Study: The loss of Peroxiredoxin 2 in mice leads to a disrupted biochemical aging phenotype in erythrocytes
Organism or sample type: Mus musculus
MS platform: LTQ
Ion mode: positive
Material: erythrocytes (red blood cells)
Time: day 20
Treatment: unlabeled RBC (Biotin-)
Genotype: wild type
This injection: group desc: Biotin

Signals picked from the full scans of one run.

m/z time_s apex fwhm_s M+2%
477.9 319 2.9e5 5 12
853.1 319 2.2e5 4 -
399.3 319 2.0e5 2 -
305.9 319 1.8e5 2 -
257.2 319 1.7e5 2 -
835.1 319 1.3e5 4 28
418.5 319 1.2e5 8 -
385.4 319 9.0e4 6 -
852.1 319 8.5e4 4 -
434.3 319 1.6e5 5 -
852.7 319 1.6e5 4 -
829.7 319 1.0e5 3 -
856.6 319 9.9e4 5 -
200.2 319 8.6e4 3 -
435.2 320 2.9e5 5 -
792.4 320 1.4e5 8 -
394.5 320 1.9e5 10 -
400.1 321 4.3e5 2 -
405.4 321 1.7e5 2 -
376.1 321 1.6e5 2 -
290.1 321 2.0e5 2 -
410.2 321 8.9e4 10 -
401.3 322 2.8e5 3 18
826.4 322 1.2e5 2 -
375.4 322 1.2e5 4 -
396.1 322 9.0e5 3 -
344.2 322 1.1e5 2 -
550.7 322 2.1e5 1 -
302.2 322 1.2e5 2 -
380.1 322 1.2e5 2 -
288.1 322 1.0e5 2 -
303.4 322 9.4e4 2 -
520.1 323 4.6e5 2 18
304.2 323 1.8e5 2 -
756.5 323 1.4e5 7 -
411.8 323 1.1e5 2 -
768.4 323 1.0e5 10 -
824.5 323 8.8e4 3 -
414.2 324 8.4e4 3 -
214.3 324 1.8e5 2 -
